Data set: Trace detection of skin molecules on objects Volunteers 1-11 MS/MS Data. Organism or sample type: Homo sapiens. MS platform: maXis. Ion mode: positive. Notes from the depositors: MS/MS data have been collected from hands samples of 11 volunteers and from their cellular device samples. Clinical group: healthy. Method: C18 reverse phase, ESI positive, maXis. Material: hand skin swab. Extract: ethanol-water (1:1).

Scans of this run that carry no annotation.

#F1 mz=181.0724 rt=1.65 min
105.0351	20,
106.0424	26,
124.0513	31,
136.0755	14,
141.9590	33,
147.0728	27,
147.1620	23,
150.0131	13,
156.9861	30,
159.0637	33,
159.1038	9,
159.9701	38,
164.1073	26,
171.0325	31,
177.1201	26,
181.0735	100

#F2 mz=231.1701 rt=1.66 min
85.0619	38,
119.0187	44,
132.1005	43,
145.0058	33,
154.0495	19,
159.9680	39,
162.0120	50,
184.1148	50,
184.9767	22,
185.1715	28,
186.1200	30,
188.9635	45,
189.9956	30,
196.1303	36,
199.0799	94,
200.0267	41,
200.8320	27,
207.9688	42,
211.0664	45,
214.0851	47,
215.0873	33,
231.1709	100

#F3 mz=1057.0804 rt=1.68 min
135.0521	14,
472.3280	21,
501.1666	12,
504.8779	16,
558.2826	13,
562.8880	16,
700.8769	10,
704.6889	16,
708.7972	10,
726.5232	8,
743.3940	17,
746.2165	23,
817.1517	9,
818.5167	10,
877.9501	15,
937.1999	13,
943.9852	100,
944.0590	13,
945.0019	20,
945.0585	14,
946.0017	12,
968.9799	18

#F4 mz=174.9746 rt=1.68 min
106.9970	28,
125.0092	12,
135.0544	36,
135.8900	27,
136.0918	24,
152.0663	39,
153.0686	37,
156.9619	52,
157.0085	5,
157.0808	12,
158.0020	46,
163.9672	28,
174.9715	100

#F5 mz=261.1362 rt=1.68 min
80.0158	93,
115.0769	82,
130.0445	80,
148.8995	76,
152.1055	100,
187.1036	49,
187.7761	42,
189.0702	78,
192.9956	44,
207.8685	91,
209.0717	69,
220.0451	49,
230.1330	85,
236.9410	24,
237.9462	71,
244.1154	84,
244.9427	58,
251.0911	91,
253.7707	87

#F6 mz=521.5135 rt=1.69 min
132.8629	11,
141.1756	5,
236.0326	26,
249.1629	82,
260.9591	24,
310.9035	36,
343.8156	24,
362.8579	20,
388.9872	41,
395.9058	23,
413.2628	30,
428.4319	27,
474.8470	33,
489.9828	23,
498.4809	33,
503.4131	8,
507.4909	100,
508.5266	12,
509.0021	23,
509.9897	26

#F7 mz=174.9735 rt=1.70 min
102.0903	18,
106.9970	29,
107.1390	18,
115.0939	9,
128.9559	31,
135.0498	31,
136.0779	29,
140.9559	25,
151.0184	51,
156.1052	46,
156.9627	77,
158.0020	37,
158.9684	34,
167.0041	21,
173.0857	39,
174.9732	100

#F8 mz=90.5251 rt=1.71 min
79.0187	100,
80.0318	24,
87.8897	20,
88.0230	84

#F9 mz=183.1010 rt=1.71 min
93.9229	22,
97.9682	42,
102.9482	41,
114.0678	41,
121.0649	10,
121.0955	30,
125.0626	28,
133.9771	30,
140.0412	34,
141.9564	24,
143.9588	21,
159.9678	63,
183.0986	100

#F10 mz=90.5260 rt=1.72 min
79.0160	62,
79.0720	6,
79.1063	11,
88.0213	100

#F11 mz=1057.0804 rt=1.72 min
132.1143	15,
136.0684	17,
297.1541	20,
379.1841	9,
461.1434	16,
550.7140	17,
652.6370	5,
713.7191	26,
830.2855	27,
862.7236	8,
883.9589	11,
926.2475	9,
929.7252	13,
943.9795	100,
944.0702	16,
944.9990	38,
947.0032	16,
949.2324	8,
1038.0146	10

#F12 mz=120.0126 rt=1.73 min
79.0172	31,
84.9555	34,
84.9683	35,
92.0968	45,
93.9402	14,
96.9937	43,
99.0269	14,
101.9536	47,
102.0159	41,
109.0345	53,
120.0087	100

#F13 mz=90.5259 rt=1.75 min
79.0180	52,
79.0401	5,
86.0127	9,
88.0223	100,
88.0910	9

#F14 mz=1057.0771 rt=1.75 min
114.1016	41,
135.0506	34,
136.0684	25,
136.0846	21,
507.7859	54,
585.1291	22,
692.7905	24,
777.7930	28,
790.9887	35,
802.9592	24,
823.2221	28,
832.2515	28,
840.7706	31,
922.8901	24,
942.7838	17,
943.9872	100,
944.9710	81,
945.2464	21,
945.7479	13,
945.9865	27,
948.2389	21,
1039.9624	19

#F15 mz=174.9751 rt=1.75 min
114.0888	32,
115.9938	10,
116.9812	37,
138.9661	30,
140.9556	37,
152.0023	49,
156.1099	34,
156.9410	43,
156.9659	29,
157.0656	5,
157.9999	31,
160.0759	47,
174.9721	100

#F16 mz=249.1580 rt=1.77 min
105.0288	9,
117.0909	15,
135.0488	29,
135.0679	15,
136.0726	27,
138.0708	10,
154.0812	9,
173.1166	15,
186.0165	11,
189.0478	11,
192.0761	13,
197.1311	4,
211.0457	19,
221.9782	17,
229.0806	13,
229.1318	10,
230.2229	11,
231.0294	13,
231.0536	20,
231.1140	2,
231.8281	8,
249.1573	100

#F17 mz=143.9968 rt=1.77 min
84.9608	81,
107.8460	33,
125.9915	100

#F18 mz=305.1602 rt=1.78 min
135.0101	58,
172.9832	68,
193.0476	61,
227.8871	63,
230.9266	22,
241.0883	100,
246.2200	54,
259.0599	75,
264.2426	53,
274.9401	36

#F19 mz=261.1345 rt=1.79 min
86.0985	13,
97.9885	12,
132.1119	17,
150.0495	16,
151.0231	14,
159.0861	10,
169.8043	17,
171.0636	16,
183.0449	16,
188.0677	12,
199.0320	12,
218.9365	11,
232.0405	13,
236.1302	12,
236.9346	14,
239.0302	14,
243.0773	12,
243.1280	17,
250.9679	14,
251.0435	13,
259.1147	12,
261.1334	100

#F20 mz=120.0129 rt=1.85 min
78.9837	21,
90.0866	4,
97.9926	20,
101.9477	22,
102.0101	27,
113.8533	28,
120.0117	100

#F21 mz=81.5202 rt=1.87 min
75.0084	36,
79.0168	100

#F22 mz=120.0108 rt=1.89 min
87.7759	41,
91.2817	36,
102.0119	50,
120.0132	100

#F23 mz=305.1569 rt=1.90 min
115.0384	31,
132.0983	22,
137.0656	12,
139.0365	32,
156.8963	37,
188.0677	23,
188.9744	19,
229.0540	11,
230.0152	7,
232.0164	28,
244.8741	14,
245.1045	14,
263.9070	52,
264.9136	43,
275.7855	39,
285.0406	25,
288.1854	38,
293.0474	33,
303.1495	23,
305.1566	100

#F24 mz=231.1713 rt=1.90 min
116.0689	100,
122.9695	10,
128.9513	74,
142.9724	68,
158.9658	63,
167.1480	34,
169.9236	65,
170.1233	56,
192.0985	73,
196.1219	87,
204.0750	48,
219.0783	66

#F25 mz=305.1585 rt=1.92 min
123.0445	17,
131.0033	22,
136.0686	15,
162.0221	23,
162.9398	16,
176.1157	31,
177.9097	14,
178.0291	17,
181.0618	16,
213.1025	19,
213.9395	15,
217.0723	22,
227.8906	19,
238.0013	25,
244.0966	17,
245.9022	24,
247.1013	29,
250.9145	18,
281.9196	20,
289.0673	21,
296.1435	21,
305.1567	100

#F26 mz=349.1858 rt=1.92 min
110.0675	15,
120.0777	16,
223.0972	19,
231.0570	16,
233.7525	14,
234.1601	20,
238.1455	11,
243.1281	16,
243.2243	3,
279.3242	15,
295.8561	14,
297.0786	19,
300.9201	17,
301.9663	14,
304.0505	24,
306.1314	13,
338.1669	16,
338.8548	16,
340.1631	19,
345.1147	16,
347.2054	15,
349.1875	100

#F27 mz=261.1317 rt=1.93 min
108.9831	7,
123.0423	6,
143.0818	7,
143.9944	5,
147.1113	8,
151.0281	6,
169.0976	5,
180.9655	5,
181.0511	8,
188.0705	5,
198.1268	6,
206.9203	7,
211.0548	9,
215.0668	5,
215.1514	5,
216.9668	7,
219.1028	6,
228.1699	7,
232.0770	5,
234.1175	9,
236.9470	7,
261.1323	100

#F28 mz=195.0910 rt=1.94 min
93.0747	30,
104.0529	57,
120.0820	92,
124.1301	80,
127.8425	12,
135.0543	100,
136.0732	39,
138.0676	51,
141.0550	63,
142.0417	55,
173.9764	57,
176.9772	61,
188.0296	49

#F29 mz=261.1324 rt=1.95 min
90.9780	7,
104.0549	5,
120.0777	5,
121.0364	7,
132.1006	10,
142.0157	5,
148.0706	7,
155.8940	6,
160.0485	8,
201.0152	5,
208.0204	5,
217.9112	6,
225.1666	6,
226.9039	5,
229.1474	10,
233.0779	6,
234.9582	6,
239.1380	9,
244.1112	6,
249.8005	7,
257.1114	6,
261.1308	100

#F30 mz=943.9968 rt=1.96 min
107.9681	13,
241.0950	10,
422.8473	8,
494.3375	12,
497.9613	8,
554.8712	8,
562.5103	11,
604.1898	15,
626.3842	18,
631.3917	10,
637.1269	8,
677.4242	13,
705.9986	8,
718.5253	14,
776.6241	13,
847.9438	8,
877.5020	6,
878.2385	10,
924.1122	7,
932.9180	7,
940.9966	8,
943.9871	100

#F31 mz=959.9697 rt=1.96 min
153.9359	16,
346.9572	19,
403.0848	20,
449.1107	23,
553.7568	14,
566.9342	23,
617.1945	36,
633.1771	13,
719.4212	27,
726.8660	13,
731.9689	21,
751.9481	16,
787.0177	17,
793.5313	22,
801.6702	20,
807.7635	44,
830.0049	28,
902.0148	18,
921.5988	22,
940.9417	21,
957.9907	15,
959.9701	100

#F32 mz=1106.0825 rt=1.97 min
178.9272	18,
180.0997	23,
185.0772	100,
186.0874	15,
191.0608	23,
323.1090	33,
400.9792	33,
409.2093	18,
476.7991	19,
631.9716	12,
736.6093	23,
741.0367	24,
742.3096	10,
764.8798	14,
815.2592	17,
819.3759	13,
943.9950	33,
944.9993	22,
996.8950	22,
1006.9741	16,
1013.5738	8,
1050.9023	21

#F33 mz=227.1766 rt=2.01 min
100.1107	24,
114.0911	21,
139.0685	20,
141.9565	16,
154.0125	37,
180.1825	16,
182.9966	27,
184.9145	23,
185.9627	20,
186.9681	34,
204.9795	18,
208.1008	23,
209.1244	21,
209.9699	17,
210.1659	21,
227.1762	100

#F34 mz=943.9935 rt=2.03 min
224.0221	12,
260.1147	11,
325.1429	13,
384.1968	16,
413.8937	20,
441.0004	21,
501.7188	18,
552.7418	13,
569.5751	22,
629.2797	13,
671.2577	11,
758.0306	11,
780.2311	14,
798.9697	15,
807.8032	13,
825.4446	16,
828.1382	11,
876.5715	19,
884.9648	10,
922.0096	10,
931.4183	14,
943.9909	100

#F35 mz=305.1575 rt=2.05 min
86.0940	9,
110.0675	9,
143.0842	10,
178.9219	7,
189.0837	7,
192.9540	6,
205.0734	8,
205.1234	13,
215.9807	8,
237.1338	9,
242.1182	9,
259.0668	11,
262.0299	8,
265.1167	11,
265.1653	3,
283.0562	8,
286.1060	10,
296.1709	8,
298.9567	7,
299.1493	9,
302.0182	4,
305.1574	100

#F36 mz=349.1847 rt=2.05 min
84.0778	7,
139.0426	8,
153.0587	6,
168.9760	10,
191.0910	10,
205.0848	8,
217.9670	8,
224.0667	6,
241.1289	9,
245.1294	7,
250.1149	5,
289.1011	6,
292.8431	10,
296.0032	8,
301.0305	7,
303.1391	6,
306.1314	7,
308.0308	10,
340.9632	6,
346.9053	10,
347.1720	4,
349.1830	100

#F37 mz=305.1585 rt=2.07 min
86.1217	8,
104.0569	8,
122.1043	7,
136.0732	7,
143.9968	8,
168.0466	7,
174.0446	7,
187.1007	8,
207.1149	7,
219.0518	8,
235.0283	9,
238.9442	10,
239.0457	7,
243.1591	7,
245.1387	7,
257.0157	9,
258.9259	8,
276.1291	9,
283.1733	8,
297.8333	8,
299.8377	12,
305.1563	100

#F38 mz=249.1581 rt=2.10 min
123.0732	16,
135.0497	16,
136.0755	16,
156.0778	22,
169.0898	21,
177.0910	14,
195.0816	16,
203.1243	18,
218.1227	18,
226.9548	13,
226.9848	19,
228.0738	9,
230.2234	11,
232.0709	14,
245.1031	15,
247.2045	8,
249.1563	100

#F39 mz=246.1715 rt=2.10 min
85.0263	36,
86.0943	42,
89.0364	25,
115.0960	35,
117.0739	22,
130.0513	24,
130.0830	22,
132.0983	26,
147.0462	27,
163.8984	26,
173.1275	28,
174.0315	12,
175.0431	34,
177.1068	48,
186.0765	35,
187.0926	40,
188.0950	33,
191.9635	42,
197.0645	13,
229.0817	33,
246.1688	100

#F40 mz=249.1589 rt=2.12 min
120.9882	51,
133.0050	39,
136.0716	100,
207.0806	45,
209.7738	7,
214.9151	55,
222.0853	45,
231.1114	51,
232.0725	69,
233.0900	49,
237.0939	67

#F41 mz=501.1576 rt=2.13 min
133.0624	31,
155.0978	28,
190.0942	38,
234.0688	40,
241.1258	28,
250.1621	28,
312.6592	45,
329.0599	28,
338.1339	37,
347.1831	37,
358.1675	28,
371.2020	31,
416.1909	33,
438.1271	29,
459.0146	29,
466.0079	47,
473.5387	36,
478.0723	29,
494.2224	28,
498.2542	29,
498.7737	29,
501.1590	100

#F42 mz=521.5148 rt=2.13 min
156.0753	28,
200.0351	28,
215.1018	34,
239.1287	34,
294.1378	34,
324.2003	29,
328.1910	36,
334.4139	34,
346.1685	32,
355.1589	30,
365.1990	28,
366.1384	32,
368.0399	33,
445.0776	37,
449.5194	39,
452.0573	31,
470.0870	29,
472.3147	39,
481.7757	34,
498.4955	100,
510.7757	44,
519.2928	29

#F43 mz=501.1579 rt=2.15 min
204.0181	34,
243.0909	36,
277.0950	33,
280.1126	30,
284.1548	31,
293.1938	36,
397.4781	40,
407.0676	30,
415.9070	38,
422.8881	38,
423.6942	34,
433.1210	34,
434.3802	40,
438.2063	34,
446.6987	30,
456.1939	30,
457.1120	30,
471.2477	37,
480.2273	34,
485.2438	30,
498.7071	32,
501.1588	100

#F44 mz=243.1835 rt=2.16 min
86.0590	34,
86.0976	39,
112.0776	26,
128.9694	29,
143.0116	25,
149.9253	28,
151.0501	21,
163.0897	24,
167.0015	28,
190.1244	39,
202.9344	29,
208.1437	13,
209.1780	27,
216.1035	27,
243.1835	100

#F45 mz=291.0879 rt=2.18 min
86.0904	23,
87.0526	24,
88.0408	22,
102.0561	26,
120.0799	26,
123.0437	23,
136.0733	25,
139.0399	100,
195.0817	22,
203.1385	20,
216.1562	25,
223.1092	23,
229.1113	21,
246.1269	24,
251.2014	24,
251.7849	21,
258.9581	25,
259.1480	25,
273.0872	24,
274.1465	25,
286.7962	29,
289.1303	30

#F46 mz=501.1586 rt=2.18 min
106.0445	16,
129.1004	22,
173.0961	16,
218.0757	20,
219.1108	18,
223.0705	19,
223.0973	18,
252.1511	16,
304.0333	18,
313.0639	19,
319.0891	22,
328.1191	22,
328.9338	18,
359.0792	38,
364.1509	21,
388.9675	16,
404.9038	21,
462.1479	16,
467.8691	18,
484.0925	17,
499.2389	16,
501.1566	100

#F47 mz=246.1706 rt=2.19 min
85.0380	28,
86.0276	31,
86.0952	44,
87.1027	26,
109.0848	22,
113.0906	28,
130.0844	28,
132.1056	28,
136.0794	24,
137.1006	23,
145.1063	29,
187.0964	29,
188.0950	27,
195.0899	27,
199.1751	22,
200.1814	29,
203.1554	22,
227.1046	22,
227.9926	25,
230.1177	24,
242.1862	26,
246.1685	100

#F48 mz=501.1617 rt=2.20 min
160.9959	26,
177.0565	19,
216.0918	19,
241.1103	16,
283.9603	25,
286.0891	18,
291.0929	18,
307.0856	21,
331.2101	30,
332.1192	20,
343.1076	17,
372.9898	17,
402.7174	25,
403.1486	22,
441.0878	19,
471.7357	23,
493.2281	17,
497.5574	24,
498.1964	19,
498.7603	20,
499.4935	20,
501.1581	100

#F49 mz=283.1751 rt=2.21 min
76.9587	50,
89.0587	55,
132.9636	49,
133.0891	100,
139.0800	37,
158.9606	45,
164.1146	77,
170.0167	44,
177.1151	60,
183.0528	47,
189.1327	32,
195.1230	92,
224.1795	25,
229.1300	61,
237.0263	47,
259.0568	50,
265.1132	26,
265.2719	65,
266.1277	30,
266.1634	49,
269.1276	69,
281.1584	40

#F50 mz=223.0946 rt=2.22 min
85.1003	23,
114.0336	29,
130.9849	31,
141.9349	23,
142.0629	29,
157.0656	22,
157.1054	30,
163.1225	13,
180.9626	38,
182.9479	34,
183.1120	39,
187.0597	30,
190.0501	39,
198.9701	26,
200.0573	34,
200.9529	30,
201.9720	12,
207.1003	33,
210.0963	43,
223.0937	100

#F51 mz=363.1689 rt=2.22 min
118.0852	36,
148.0559	37,
162.0712	37,
170.0188	45,
170.0945	53,
176.0890	40,
187.1168	50,
188.0730	35,
201.0431	51,
206.0684	37,
237.1365	40,
303.1423	100,
305.1417	36,
305.1887	37,
322.0441	40,
334.6863	41,
338.2177	39,
345.0625	37,
346.1939	42,
348.1803	38,
360.7047	50,
361.1506	40

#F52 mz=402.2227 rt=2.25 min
111.0419	47,
116.0709	46,
153.0929	64,
158.0817	58,
162.0725	62,
171.1128	100,
190.1351	46,
199.1806	48,
204.0775	52,
209.1231	49,
211.1326	57,
226.9845	46,
233.1512	61,
247.0510	53,
262.1101	58,
303.1560	52,
384.1681	54,
388.4414	52,
394.1499	59,
399.6854	59,
400.2223	48,
402.2182	64

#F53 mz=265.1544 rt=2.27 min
102.0621	27,
116.0688	65,
117.0748	42,
118.0766	31,
120.0806	100,
121.0810	38,
130.0489	44,
139.0754	42,
166.0851	66,
177.1200	35,
179.1373	39,
180.0702	34,
194.0772	37,
200.9812	34,
208.1551	48,
221.0313	34,
228.0796	35,
234.9916	38,
239.9350	28,
245.0638	50,
259.0250	44,
265.1508	44

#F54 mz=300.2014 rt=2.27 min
97.1007	49,
133.0797	48,
136.0801	47,
137.0586	46,
139.0378	41,
185.1010	48,
193.1363	40,
194.1271	46,
197.1258	41,
202.1078	44,
223.1446	39,
227.0925	41,
239.1655	49,
241.1133	49,
258.2478	46,
260.0824	53,
275.1186	42,
277.0849	40,
283.1747	100,
284.1835	54,
284.2083	40,
285.1425	43

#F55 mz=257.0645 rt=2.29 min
75.9466	41,
121.0976	50,
152.0735	47,
156.1408	47,
159.9981	55,
164.0358	46,
178.0821	52,
183.0987	50,
196.1246	52,
198.1184	50,
210.1167	50,
217.0693	100,
233.0323	52,
233.0839	43,
233.1537	45,
234.0687	44,
234.9428	75,
235.0922	42,
245.9739	47,
250.0267	50,
252.9537	52,
257.0616	95

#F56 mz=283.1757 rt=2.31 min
90.0602	20,
120.0820	34,
133.0903	23,
136.0523	25,
153.1202	19,
159.1314	25,
170.0403	22,
171.1027	23,
177.1085	35,
182.0346	28,
185.1282	20,
195.1122	23,
223.1417	22,
224.1203	25,
225.8146	18,
229.0449	27,
237.1613	21,
243.2336	20,
259.0572	24,
270.0880	21,
279.0185	21,
283.1754	100

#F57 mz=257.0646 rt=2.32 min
86.0994	22,
87.0545	20,
110.0738	19,
134.0622	21,
137.0773	19,
156.1339	31,
160.9934	24,
165.0870	20,
193.1336	23,
195.0927	23,
217.0941	19,
218.0697	18,
223.0942	17,
225.0741	22,
230.0876	17,
231.0117	17,
234.9673	17,
237.0725	35,
241.1518	24,
242.9328	23,
244.1060	24,
257.0680	100

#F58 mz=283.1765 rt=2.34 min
89.0667	55,
95.0810	49,
102.0682	46,
133.0888	38,
136.1173	44,
148.0392	40,
169.0536	58,
170.1493	41,
181.0780	39,
182.1152	49,
195.1150	42,
197.1315	100,
211.0404	49,
223.1129	70,
246.0489	51,
247.1733	38,
251.1625	44,
252.0594	63,
253.1721	38,
267.1555	57,
279.0784	43,
283.1771	77

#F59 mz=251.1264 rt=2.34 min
117.0911	25,
139.0380	42,
140.1259	24,
163.0973	32,
180.0677	35,
193.0618	12,
193.0937	26,
194.0441	32,
195.0122	26,
204.0779	26,
207.1207	32,
230.9392	7,
232.0679	35,
234.1571	25,
234.9506	18,
235.1015	29,
251.1237	100

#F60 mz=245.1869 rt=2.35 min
86.0978	74,
88.0743	22,
90.9741	21,
132.1165	22,
152.0662	14,
153.0906	26,
163.0439	26,
181.1180	19,
191.0167	14,
195.9075	23,
197.1231	24,
198.1408	21,
199.1785	18,
200.1813	18,
201.1251	20,
214.0995	28,
219.1519	23,
226.9427	19,
227.1555	19,
229.1834	26,
230.1358	18,
245.1884	100
